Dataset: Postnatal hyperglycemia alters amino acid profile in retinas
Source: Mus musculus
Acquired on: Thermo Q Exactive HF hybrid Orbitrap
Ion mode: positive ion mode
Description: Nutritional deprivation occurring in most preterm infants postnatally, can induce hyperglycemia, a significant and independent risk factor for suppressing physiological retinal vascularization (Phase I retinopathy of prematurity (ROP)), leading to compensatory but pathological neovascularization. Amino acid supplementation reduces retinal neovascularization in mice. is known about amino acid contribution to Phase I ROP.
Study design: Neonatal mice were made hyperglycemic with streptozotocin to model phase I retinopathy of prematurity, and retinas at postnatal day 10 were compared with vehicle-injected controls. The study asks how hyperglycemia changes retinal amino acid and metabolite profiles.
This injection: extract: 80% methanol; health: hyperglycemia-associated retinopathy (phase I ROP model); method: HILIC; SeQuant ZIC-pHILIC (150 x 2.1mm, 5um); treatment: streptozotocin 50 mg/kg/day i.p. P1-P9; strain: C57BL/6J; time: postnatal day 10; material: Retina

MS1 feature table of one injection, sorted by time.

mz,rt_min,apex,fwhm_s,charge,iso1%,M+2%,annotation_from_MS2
212.0948,8.93,1.2e7,90,1,6,3,
170.0922,8.93,6.7e6,15,1,5,-,
119.0898,8.93,4.7e6,12,1,1,-,
124.1002,8.95,1.4e7,14,-,-,-,
72.0815,8.95,1.0e7,15,1,4,-,
77.0919,8.95,1.7e6,14,-,-,-,
322.0545,8.95,6.0e5,32,-,-,-,
118.0631,9.00,7.9e5,7,1,6,-,
284.0985,9.02,4.3e7,18,1,10,1,C10H14N5O5+
589.1729,9.02,1.5e6,23,-,-,-,
567.1909,9.02,1.2e6,14,1,22,5,C20H27N10O10+
116.0934,9.02,1.0e6,8,-,-,-,
310.1757,9.02,5.5e5,17,1,16,-,
285.0959,9.02,5.0e5,18,-,-,-,
115.0507,9.05,2.3e6,13,-,-,-,
90.0556,9.05,7.0e5,13,-,-,-,
133.0608,9.07,6.6e6,13,1,3,-,
116.0481,9.07,4.2e6,7,-,-,-,
116.0929,9.07,3.0e6,7,-,-,-,
116.0933,9.12,5.9e6,10,-,-,-,
399.1621,9.12,1.5e6,15,1,18,-,
116.0487,9.16,4.7e6,4,1,8,-,
117.0679,9.16,1.8e6,10,1,10,-,
116.0478,9.19,6.5e6,5,1,6,-,
203.1388,9.21,1.6e6,15,1,9,-,
75.0763,9.21,9.5e5,18,-,-,-,
116.0707,9.23,6.1e8,19,1,6,-,
122.0845,9.23,5.0e7,19,-,-,-,
70.0658,9.23,2.0e7,19,1,4,-,
231.1337,9.23,3.7e6,14,1,11,-,
121.0813,9.23,1.6e6,18,-,-,-,
157.0970,9.23,1.3e6,21,1,8,-,
160.0966,9.27,9.8e5,15,1,6,-,
138.0525,9.27,6.5e5,14,-,-,-,
241.1543,9.30,4.0e6,18,1,13,-,C12H21N2O3+
327.1580,9.30,6.6e5,27,1,13,-,
116.0481,9.32,5.7e6,13,-,-,-,
116.0490,9.32,3.4e6,10,-,-,-,
116.1390,9.32,7.7e5,12,-,-,-,
189.1231,9.34,1.2e6,14,1,10,-,
258.1082,9.34,5.8e5,20,1,12,-,
231.1700,9.42,1.2e6,15,1,9,-,
170.0923,9.45,6.0e6,13,1,5,-,
182.0810,9.47,1.7e8,16,1,10,-,
165.0545,9.47,2.1e7,13,1,9,-,
136.0756,9.47,1.9e7,13,1,7,-,
123.0442,9.47,6.6e6,13,1,5,-,
119.0494,9.47,3.2e6,13,1,7,-,
147.0440,9.47,2.9e6,12,1,6,-,
91.0548,9.47,2.2e6,13,1,5,-,
95.0497,9.47,1.2e6,13,-,-,-,
118.0653,9.47,8.0e5,13,1,9,-,
145.0995,9.47,6.2e5,9,-,-,-,
192.1082,9.49,1.0e7,15,-,-,-,
212.0948,9.49,1.0e7,19,-,-,-,
198.0888,9.49,7.2e6,12,1,5,1,
182.0364,9.49,1.5e6,13,1,11,-,
204.0629,9.49,1.3e6,17,1,10,-,C9H11NNaO3+
226.0448,9.49,9.2e5,24,-,-,-,
174.0848,9.49,7.9e5,12,-,-,-,
363.1547,9.49,7.7e5,13,1,22,-,
182.1268,9.49,7.3e5,11,1,21,-,
229.1545,9.52,3.4e6,16,1,10,-,C11H21N2O3+
223.1075,9.52,4.9e5,12,-,-,-,
234.0768,9.54,1.3e6,45,-,-,-,
173.0920,9.57,4.4e6,11,1,6,-,C7H13N2O3+
194.0447,9.57,5.0e5,10,-,-,-,
146.0812,9.59,1.0e7,14,1,5,-,C6H12NO3+
134.0813,9.59,1.6e6,14,1,5,-,
244.1289,9.59,1.3e6,14,1,12,-,
230.0633,9.61,8.3e5,14,1,9,-,
162.2246,9.63,5.3e5,7,-,-,-,
282.1193,9.66,4.8e6,25,1,11,-,
162.1493,9.68,7.1e6,17,1,8,-,
162.0743,9.70,6.9e6,7,1,8,-,
102.0918,9.73,1.3e6,10,-,-,-,
162.1121,9.75,7.3e8,17,1,8,1,
163.1098,9.75,2.0e6,15,1,9,17,
103.0394,9.75,7.6e5,15,-,-,-,
233.0628,9.75,6.0e5,18,-,-,-,
146.1175,9.77,6.4e7,15,1,7,-,C7H16NO2+
160.1333,9.77,2.9e7,16,1,5,1,
247.0574,9.80,1.3e6,13,-,-,-,
269.0393,9.80,5.3e5,13,-,-,-,
162.0747,9.82,5.6e6,14,-,-,-,
146.0852,9.82,6.0e5,13,-,-,-,
144.9822,9.84,2.3e6,20,1,3,43,
162.0733,9.84,1.6e6,10,-,-,-,
146.1490,9.84,6.2e5,16,-,-,-,
259.0921,9.86,4.0e6,12,1,10,1,
203.1023,9.86,8.8e5,14,1,8,-,
385.1283,9.89,8.1e6,14,1,12,4,S-adenosylhomocysteine; C14H20N6O5S [M+H]+
213.1231,9.89,6.2e5,15,1,9,-,
162.1508,9.91,5.6e5,5,-,-,-,
166.0531,9.93,2.0e6,12,1,4,4,
129.0660,9.93,7.5e5,14,1,5,-,
203.0524,9.96,3.8e6,19,-,-,-,
322.1064,9.96,8.6e5,14,1,10,4,
172.0670,9.96,5.4e5,15,-,-,-,
219.0974,10.00,9.4e5,12,1,7,-,C8H15N2O5+
406.1319,10.14,1.3e6,17,-,-,-,
230.1134,10.21,6.7e5,13,1,8,-,
384.1499,10.21,5.6e5,12,1,15,-,
274.0918,10.21,5.1e5,13,1,11,-,
118.0865,10.23,8.1e6,14,1,5,-,
132.0656,10.23,1.1e6,12,1,3,-,
100.0762,10.23,9.9e5,14,1,3,-,
159.0513,10.23,8.3e5,12,1,3,-,
181.0331,10.25,5.5e5,14,-,-,-,
148.0603,10.28,2.5e6,12,1,4,-,
102.0555,10.28,7.8e5,11,1,3,-,
310.1129,10.31,6.0e5,14,1,11,-,
290.1343,10.31,5.2e5,17,1,10,-,
90.0555,10.37,2.4e7,15,1,0,-,
205.0681,10.37,4.1e6,19,1,5,1,
91.0589,10.40,8.5e5,14,1,10,-,
233.1065,10.42,6.2e5,15,-,-,-,
74.0971,10.44,1.0e6,93,-,-,-,
104.0710,10.49,3.7e7,17,1,0,-,
105.0743,10.49,1.7e6,15,1,7,-,
86.0607,10.49,1.6e6,15,1,4,-,
144.9821,10.51,2.6e6,25,-,-,-,
146.9802,10.51,1.2e6,24,-,-,-,
241.1292,10.51,1.0e6,17,1,8,-,Anserine; C10H16N4O3 [M+H]+
174.0872,10.56,1.8e7,19,1,6,1,
114.0553,10.56,7.5e5,17,1,5,-,
213.0981,10.56,7.1e5,46,1,4,-,
191.1024,10.58,4.2e6,13,1,5,-,
263.0734,10.58,2.4e6,16,1,7,1,
260.1714,10.58,8.4e5,14,1,9,-,
229.1181,10.61,1.7e6,55,1,10,-,
203.0524,10.66,1.6e6,13,1,5,-,
309.1289,10.66,1.1e6,14,1,13,38,C11H21N2O8+
231.1449,10.68,1.3e6,14,1,10,3,
370.0520,10.68,5.9e5,12,1,13,-,
233.1129,10.68,5.6e5,10,1,10,-,
284.0795,10.68,5.6e5,17,-,-,-,
348.0700,10.71,6.3e6,12,1,11,-,C10H15N5O7P+
102.0554,10.71,2.3e6,13,-,-,-,
120.0657,10.73,2.6e7,13,1,3,-,C4H10NO3+
125.0762,10.73,1.7e6,12,-,-,-,
74.0607,10.73,1.2e6,11,-,-,-,
131.9933,10.73,7.2e5,7,-,-,-,
157.0799,10.73,5.2e5,8,-,-,-,
110.0717,10.77,6.3e5,18,-,-,-,
276.1915,10.77,5.2e5,14,-,-,-,
133.0689,10.77,5.1e5,12,-,-,-,
258.1098,10.79,6.0e7,17,1,7,1,
146.1174,10.79,1.1e7,19,1,5,-,C7H16NO2+
132.1046,10.79,9.6e6,14,-,-,-,
280.0917,10.79,2.6e6,12,1,7,-,C8H20NO6P [M+Na]+
132.1310,10.81,1.5e6,9,-,-,-,
132.1036,10.86,2.1e7,15,-,-,-,
131.6605,10.86,6.1e5,15,-,-,-,
520.2493,10.86,4.8e5,9,-,-,-,
389.1793,10.89,6.3e6,10,1,10,-,
154.0585,10.89,1.1e6,22,-,-,-,
87.0793,10.89,5.7e5,18,-,-,-,
133.0798,10.91,1.1e8,25,-,-,-,
132.1046,10.91,2.3e7,6,-,-,-,
131.6592,10.91,6.0e5,18,-,-,-,
263.2223,10.91,4.9e5,18,-,-,-,
132.1587,10.94,3.8e6,6,-,-,-,
131.9937,10.94,3.7e6,6,-,-,-,
525.2854,10.94,2.0e6,11,1,17,-,
131.6576,10.94,9.0e5,27,-,-,-,
132.4973,10.94,8.7e5,16,-,-,-,
133.0738,10.96,2.5e7,25,1,4,-,
132.0489,10.96,2.4e7,6,1,4,-,
216.2566,10.96,1.6e6,18,-,-,-,
263.0677,10.96,6.1e5,15,-,-,-,
132.0766,10.99,2.3e9,25,-,-,-,
263.1458,10.99,8.1e7,16,1,7,-,
134.0808,10.99,1.0e7,25,1,4,-,
114.0665,11.01,6.4e6,25,1,4,-,
264.1432,11.01,1.4e6,18,-,-,-,
132.4947,11.01,4.9e5,27,-,-,-,
132.1042,11.04,2.4e7,4,1,4,-,
134.0831,11.04,1.6e6,22,-,-,-,
72.0561,11.04,4.8e5,7,-,-,-,
132.1037,11.06,1.9e7,7,1,6,-,
90.0555,11.09,2.7e7,25,1,3,-,
132.0489,11.09,2.0e7,10,-,-,-,
131.9671,11.13,8.9e5,12,-,-,-,
132.1043,11.16,1.5e7,10,-,-,-,
132.0496,11.16,8.8e6,15,-,-,-,
215.0693,11.16,1.1e6,12,-,-,-,
132.0501,11.18,7.4e6,10,-,-,-,
177.0392,11.18,6.0e5,14,-,-,-,
94.0626,11.18,4.9e5,15,-,-,-,
217.1292,11.21,4.2e6,12,1,8,-,
129.0661,11.21,2.0e6,11,1,7,-,
261.1441,11.21,5.6e5,14,-,-,-,
156.0766,11.23,2.7e7,15,1,4,-,
165.0878,11.23,3.1e6,13,-,-,-,
110.0716,11.23,2.1e6,9,-,-,-,
147.0445,11.23,2.0e6,7,-,-,-,
230.0955,11.23,1.3e6,13,1,11,-,
147.1080,11.26,3.0e6,12,-,-,-,
190.0706,11.26,1.2e6,12,-,-,-,N-acetyl-dl-glutamic acid; C7H11NO5 [M+H]+
